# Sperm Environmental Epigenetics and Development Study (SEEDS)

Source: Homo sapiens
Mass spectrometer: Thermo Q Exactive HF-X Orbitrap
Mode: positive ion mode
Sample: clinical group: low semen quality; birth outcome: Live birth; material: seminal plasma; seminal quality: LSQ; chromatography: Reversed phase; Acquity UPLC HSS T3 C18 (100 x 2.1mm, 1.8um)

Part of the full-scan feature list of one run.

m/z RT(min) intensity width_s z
253.1799 13.10 4.3e6 5 -
197.1173 13.10 2.8e6 5 -
217.1799 13.10 1.5e6 9 -
385.1985 13.10 1.1e6 5 -
359.2192 13.13 1.5e7 6 -
273.1096 13.13 1.4e7 5 -
163.0391 13.13 2.3e6 8 -
181.0496 13.13 1.8e6 8 -
207.1356 13.13 1.7e6 9 -
151.0053 13.15 2.3e7 8 -
120.9795 13.18 2.5e7 16 -
163.9876 13.18 1.4e7 39 -
122.9750 13.18 9.5e6 69 -
403.2454 13.18 4.5e6 5 -
103.0067 13.18 4.0e6 285 -
345.2423 13.18 2.4e6 5 -
327.2316 13.18 1.8e6 5 -
116.9841 13.18 1.4e6 19 -
299.2005 13.21 1.2e6 9 -
296.2197 13.26 2.3e6 6 -
316.2847 13.26 1.7e6 5 -
228.1959 13.28 1.9e6 8 -
353.2298 13.31 1.9e7 6 1
295.2268 13.31 3.5e6 6 -
256.2270 13.31 3.0e6 6 -
310.2352 13.31 2.4e6 6 -
209.1537 13.34 2.3e6 5 -
151.0054 13.36 2.3e7 20 -
134.1176 13.36 2.0e7 42 -
182.0237 13.36 1.5e7 25 -
121.9874 13.36 7.6e6 91 -
311.2191 13.36 7.5e6 6 1
134.9966 13.36 6.3e6 22 -
177.0072 13.36 6.0e6 284 -
201.0435 13.36 4.9e6 168 -
135.0330 13.36 3.5e6 184 -
306.2639 13.36 9.4e5 5 -
251.1979 13.39 1.3e6 6 -
135.1169 13.41 9.4e6 6 -
153.1275 13.41 7.8e6 6 -
107.0857 13.41 1.6e6 6 -
121.1013 13.41 1.6e6 6 -
269.1722 13.44 2.5e6 5 -
118.9791 13.47 2.0e7 20 -
317.1723 13.47 3.2e6 5 -
239.1272 13.47 1.4e6 8 -
347.1253 13.52 4.7e6 5 -
370.2047 13.52 2.4e6 9 -
142.1592 13.52 1.2e6 6 -
223.2057 13.55 2.5e7 8 1
209.1900 13.55 2.2e7 8 -
135.1169 13.55 1.6e7 6 -
153.1275 13.55 1.3e7 6 1
311.1529 13.55 7.9e6 8 -
109.1013 13.55 3.6e6 6 -
95.0856 13.55 3.5e6 6 -
121.1013 13.55 2.7e6 6 -
329.1257 13.55 2.4e6 8 -
107.0856 13.55 2.2e6 6 -
149.1326 13.55 2.0e6 8 -
241.2162 13.55 1.9e6 8 -
244.2272 13.55 1.8e6 8 -
105.0700 13.55 1.3e6 9 -
119.0857 13.55 1.3e6 16 -
97.0649 13.55 1.2e6 6 -
125.0962 13.55 1.2e6 6 -
118.1228 13.57 2.7e7 8 -
299.1617 13.57 6.9e6 5 -
221.1173 13.57 2.8e6 8 -
186.1854 13.57 1.6e6 8 -
241.1774 13.60 4.5e6 5 -
272.2947 13.60 2.5e6 8 -
209.1537 13.60 1.4e6 8 -
217.0159 13.62 1.3e6 227 -
99.0805 13.65 1.6e7 122 -
122.9750 13.65 9.7e6 12 -
120.9794 13.73 2.7e7 9 -
233.0697 13.73 1.5e6 164 -
151.0054 13.75 2.3e7 19 -
118.9791 13.75 2.0e7 17 -
163.9876 13.75 1.5e7 23 -
181.0385 13.75 1.1e7 290 -
132.9584 13.75 1.1e7 16 -
133.0347 13.75 7.8e6 230 -
293.2086 13.75 6.7e6 9 -
140.0764 13.75 5.9e6 208 -
134.9966 13.75 5.8e6 17 -
141.0503 13.75 4.8e6 237 -
272.2947 13.75 3.4e6 6 -
136.0045 13.75 3.2e6 285 -
172.9790 13.75 2.0e6 301 -
174.9757 13.75 1.4e6 206 -
325.1985 13.75 1.2e6 6 -
120.9795 13.78 2.7e7 9 -
337.2348 13.78 6.5e6 6 -
331.1879 13.78 5.9e6 8 -
316.2846 13.78 2.7e6 6 -
337.0748 13.78 2.6e6 24 -
277.1798 13.81 2.2e7 5 -
299.1617 13.81 1.3e7 5 -
161.0962 13.81 2.8e6 5 -
289.1774 13.83 1.9e6 11 -
249.1853 13.83 1.7e6 5 -
235.1694 13.86 2.5e7 6 1
257.1512 13.86 3.3e6 5 -
253.2138 13.88 6.8e6 11 -
337.2349 13.88 6.3e6 5 -
134.9966 13.88 5.8e6 76 -
221.1513 13.88 2.2e6 9 -
219.1381 13.88 1.2e6 6 -
219.1744 13.96 4.7e6 5 -
335.2192 13.96 1.1e6 6 -
119.0857 13.96 9.8e5 5 -
120.9795 14.01 2.9e7 16 -
134.1176 14.01 2.1e7 24 -
129.0304 14.01 9.4e6 126 -
301.1410 14.01 4.5e6 6 -
381.2612 14.01 3.6e6 9 -
293.1268 14.01 1.4e6 8 -
191.0856 14.07 4.3e6 5 -
93.0547 14.07 1.9e6 515 -
277.1199 14.07 1.6e6 5 -
151.0054 14.09 2.3e7 6 -
163.9876 14.09 1.5e7 14 1
138.9835 14.09 1.4e6 173 -
132.9584 14.12 1.0e7 33 -
263.1998 14.12 1.1e6 5 -
337.2347 14.15 4.2e6 6 -
365.1359 14.17 6.6e6 6 -
163.0754 14.17 2.8e6 8 -
291.1929 14.17 1.1e6 13 -
221.1537 14.17 9.7e5 9 -
120.9795 14.20 2.9e7 9 -
168.9804 14.20 2.3e7 97 -
151.0053 14.20 2.3e7 9 -
255.1929 14.20 4.1e6 5 -
243.1355 14.20 3.4e6 6 -
161.0962 14.20 2.7e6 5 -
344.3158 14.20 1.3e6 5 -
100.0839 14.20 1.0e6 429 -
122.9750 14.22 1.1e7 41 -
339.2506 14.25 7.9e6 5 -
149.0233 14.33 2.9e7 8 -
91.0543 14.33 2.3e7 6 -
181.0496 14.33 1.6e7 8 -
163.0391 14.33 1.5e7 8 -
163.9876 14.33 1.5e7 6 -
134.1177 14.36 2.3e7 13 -
291.2294 14.36 2.8e6 5 -
342.3366 14.36 1.1e6 6 -
279.1591 14.41 1.9e7 6 1
150.0268 14.41 3.6e6 8 -
182.0530 14.41 2.1e6 9 -
164.0424 14.41 2.0e6 9 -
205.0860 14.41 1.9e6 8 -
121.0286 14.41 1.4e6 9 -
356.3523 14.46 1.1e6 5 -
118.9791 14.49 1.7e7 5 -
219.1744 14.51 5.7e6 6 1
339.2505 14.54 1.4e7 8 -
313.2736 14.54 3.6e6 10 -
293.2086 14.54 2.9e6 8 1
281.2475 14.54 2.2e6 10 -
289.1772 14.57 2.1e6 6 -
232.1070 14.57 1.6e6 5 -
168.9804 14.59 2.5e7 21 -
134.1176 14.59 2.4e7 8 -
118.9791 14.59 1.8e7 8 -
163.9876 14.59 1.6e7 14 -
99.0805 14.59 1.5e7 8 -
87.0805 14.59 1.2e7 41 -
122.9750 14.59 1.2e7 14 -
129.0304 14.59 1.1e7 21 -
73.0648 14.59 1.0e7 405 -
121.9874 14.59 9.2e6 55 -
131.9615 14.59 3.5e6 230 -
118.9792 14.65 1.7e7 8 -
372.3472 14.65 3.7e6 6 -
149.0101 14.65 1.9e6 8 -
156.9530 14.65 1.5e6 196 -
163.9876 14.67 1.5e7 8 -
182.0237 14.67 1.2e7 8 -
196.0030 14.67 1.1e7 49 -
269.2086 14.67 2.5e6 6 -
134.0355 14.67 9.8e5 315 -
176.9745 14.67 9.4e5 326 -
99.0805 14.70 1.5e7 85 -
129.0304 14.70 1.1e7 8 -
132.9584 14.70 1.0e7 10 1
295.2242 14.70 2.7e6 5 -
255.2318 14.70 1.1e6 5 -
122.9750 14.73 1.2e7 8 -
374.3629 14.75 7.7e6 5 -
269.2086 14.78 2.3e6 5 -
411.0939 14.78 2.1e6 5 -
149.0106 14.80 2.0e6 6 -
279.2313 14.80 1.0e6 9 -
129.0304 14.83 1.1e7 6 -
134.1177 14.86 2.6e7 16 -
168.9804 14.86 2.5e7 16 -
151.0054 14.86 2.3e7 22 -
163.9877 14.86 1.6e7 8 -
122.9750 14.86 1.3e7 13 -
182.0237 14.86 1.2e7 76 -
173.0289 14.86 1.0e7 91 -
153.0056 14.86 8.0e6 226 -
154.9558 14.86 5.2e6 196 -
165.0609 14.86 2.5e6 208 1
313.2349 14.86 2.3e6 9 -
153.9589 14.86 1.9e6 184 -
117.9822 14.86 1.2e6 228 -
150.0085 14.86 1.0e6 167 -
185.9851 14.86 9.4e5 164 -
344.3161 14.88 2.2e6 6 -
295.1881 14.88 1.5e6 5 -
118.9792 14.99 1.6e7 9 -
343.2244 15.04 7.5e6 6 -
303.2319 15.04 6.7e6 5 -
367.2244 15.04 2.2e6 8 -
249.1823 15.04 9.4e5 9 -
134.1176 15.09 2.7e7 19 -
425.2146 15.09 1.5e7 5 -
395.2769 15.09 3.5e6 11 1
355.2843 15.09 1.3e6 11 -
319.2243 15.12 4.1e6 10 1
87.0805 15.15 2.7e7 10 -
321.2399 15.15 2.5e6 11 1
311.2192 15.15 1.5e6 6 -
283.2242 15.17 2.6e6 6 -
345.2399 15.17 2.5e6 10 -
305.2465 15.17 2.5e6 6 -
400.3785 15.17 1.5e6 6 -
168.9804 15.23 2.7e7 44 -
163.9877 15.23 1.5e7 22 1
73.0649 15.23 1.4e7 38 -
122.9750 15.23 1.4e7 29 1
129.0304 15.23 1.3e7 24 -
132.9584 15.25 1.0e7 82 1
307.2243 15.25 1.4e6 18 -
369.3516 15.25 9.8e5 29 1
283.2243 15.28 4.0e6 6 -
327.2505 15.33 2.0e6 8 -
309.2399 15.33 1.2e6 13 -
759.8644 15.36 1.6e6 82 1
129.0304 15.39 1.3e7 10 -
75.0441 15.39 1.3e7 60 -
331.2243 15.39 1.5e6 6 -
82.9450 15.39 9.3e5 197 -
134.1176 15.41 2.9e7 11 -
80.9479 15.41 2.6e6 181 -
228.2323 15.41 2.2e6 5 -
293.2086 15.41 1.1e6 10 -
321.2400 15.44 6.5e6 11 1
323.2556 15.44 3.3e6 8 1
283.2631 15.44 1.2e6 12 -
375.2507 15.44 1.1e6 8 -
151.0053 15.52 1.9e7 6 -
313.2736 15.52 5.9e6 6 -
95.0856 15.52 2.7e6 6 -
357.2166 15.52 1.5e6 6 -
297.2399 15.54 5.3e6 6 -
760.3645 15.54 1.3e6 74 -
118.9791 15.57 1.5e7 9 -
75.0441 15.57 1.5e7 15 -
129.0303 15.57 1.4e7 11 -
167.9828 15.57 1.2e7 36 -
172.9787 15.57 1.1e6 11 -
151.0054 15.59 2.0e7 23 -
122.9750 15.59 1.4e7 16 -
504.3088 15.59 5.0e6 5 -
313.2736 15.70 1.7e7 6 -
297.2399 15.70 5.2e6 6 -
311.2555 15.70 2.3e6 9 -
118.9791 15.75 1.4e7 33 -
341.2661 15.75 4.6e6 9 -
554.4630 15.75 1.2e6 45 -
758.8667 15.75 1.1e6 88 -
129.0304 15.77 1.5e7 12 -
107.0493 15.80 3.9e6 22 1
522.3559 15.85 2.3e7 5 -
502.2906 15.88 8.7e6 5 -
277.2136 15.88 1.7e6 5 -
553.4598 15.91 3.0e6 27 -
469.3131 15.91 1.1e6 8 -
167.9828 15.93 2.0e7 25 -
129.0303 15.93 1.8e7 16 -
199.0112 15.93 1.5e7 173 -
122.9750 15.93 1.5e7 20 -
123.9829 15.93 3.9e6 225 -
158.9533 15.93 1.1e6 28 -
171.1380 15.93 9.9e5 10 -
355.2818 15.96 1.4e6 14 -
309.2762 15.96 1.0e6 13 -
510.3559 15.99 3.6e6 5 -
652.5158 15.99 3.1e6 5 -
468.3088 16.01 3.2e6 6 -
337.2712 16.06 1.1e7 6 -
95.0856 16.06 4.3e6 6 -
109.1013 16.06 2.8e6 6 -
311.2556 16.06 2.6e6 6 -
297.2787 16.06 2.3e6 6 -
432.2125 16.06 2.0e6 11 -
430.2123 16.06 1.9e6 11 -
416.2219 16.06 1.8e6 11 -
81.0700 16.06 1.4e6 6 -
335.2556 16.09 1.8e6 8 -
195.0993 16.09 1.4e6 8 -
167.9828 16.11 2.6e7 5 -
129.0303 16.11 2.0e7 6 -
83.0604 16.11 1.5e7 149 -
157.0837 16.11 9.2e6 96 -
524.3716 16.11 7.9e6 5 -
201.0066 16.11 6.1e6 173 -
173.0786 16.11 4.2e6 96 -
170.9780 16.11 4.1e6 209 -
155.0012 16.11 2.6e6 157 -
123.9931 16.11 1.9e6 27 -
154.0036 16.11 1.8e6 29 -
185.1150 16.11 1.6e6 86 -
87.0816 16.11 1.1e6 12 -
101.0962 16.14 2.1e7 41 -
482.3243 16.14 2.0e7 4 -
73.0648 16.14 1.7e7 55 -
341.3049 16.14 1.2e7 4 -
452.3135 16.17 8.3e6 4 -
156.0997 16.17 1.5e6 7 -
787.6697 16.17 1.5e6 7 -
109.1013 16.18 2.1e7 5 -
359.2439 16.18 2.1e7 11 -
221.2264 16.18 2.0e7 8 -
78.3169 16.18 1.3e7 7 -
433.2094 16.18 1.2e7 11 1
81.0699 16.18 1.1e7 5 -
123.1169 16.18 1.1e7 5 -
407.2748 16.18 9.1e6 8 -
337.2921 16.18 9.1e6 8 -
813.6856 16.18 7.4e6 7 1
431.2092 16.18 7.0e6 11 -
137.1326 16.18 6.2e6 5 -
526.3815 16.18 4.4e6 11 -
83.0856 16.18 3.6e6 5 -
415.2368 16.18 3.6e6 11 -
434.2062 16.18 3.5e6 11 -
94.0414 16.18 1.6e6 5 -
256.2633 16.18 1.3e6 8 -
421.1799 16.18 1.0e6 11 -
149.0123 16.25 1.1e7 23 -
116.9860 16.25 5.0e6 23 -
133.0348 16.25 3.4e6 23 -
341.3050 16.28 2.5e7 4 -
464.3139 16.28 7.9e6 6 -
305.2474 16.32 2.6e7 9 -
118.9791 16.38 1.1e7 15 -
357.3000 16.38 1.0e7 6 1
339.2894 16.38 9.8e6 6 -
265.2526 16.38 8.2e6 6 -
196.0031 16.38 2.3e6 27 -
325.2713 16.38 2.1e6 5 -
247.2422 16.38 1.8e6 6 -
151.0054 16.43 1.7e7 17 1
122.9750 16.43 1.7e7 14 -
122.9852 16.43 2.8e6 26 -
550.6294 16.43 9.9e5 5 -
129.0304 16.48 2.6e7 21 -
199.0112 16.48 1.8e7 20 -
154.9558 16.48 3.1e6 29 -
337.2712 16.51 3.9e6 6 -
617.5124 16.53 3.0e6 14 1
80.9480 16.53 2.8e6 23 -
353.2452 16.56 7.4e6 8 -
267.2682 16.58 9.6e6 4 -
228.1959 16.58 5.6e6 8 -
339.2869 16.58 3.4e6 8 -
250.1778 16.58 3.3e6 8 -
95.0856 16.58 3.2e6 6 -
379.2821 16.61 3.7e6 6 -
87.0820 16.66 1.1e6 32 -
299.2943 16.69 1.6e7 4 -
369.2999 16.69 1.3e7 4 -
95.5734 16.69 7.6e6 4 -
397.2715 16.69 6.9e6 4 -
249.2576 16.69 6.7e6 4 -
365.3238 16.69 6.7e6 4 -
109.1013 16.69 6.2e6 4 -
435.3059 16.69 5.1e6 7 -
81.0699 16.69 3.9e6 6 -
165.0906 16.69 3.5e6 6 -
123.1169 16.69 2.4e6 4 -
156.0997 16.69 2.3e6 9 -
137.1326 16.69 1.7e6 6 -
439.2563 16.71 2.6e6 4 -
416.2322 16.71 1.7e6 4 -
413.2344 16.71 1.4e6 9 -
167.9882 16.73 3.4e6 35 -
168.9859 16.73 2.3e6 6 -
141.0504 16.75 4.8e6 135 -
166.9818 16.75 1.2e6 15 -
122.9852 16.81 4.5e6 11 -
167.9880 16.83 4.1e6 6 -
391.2842 16.86 1.9e7 5 -
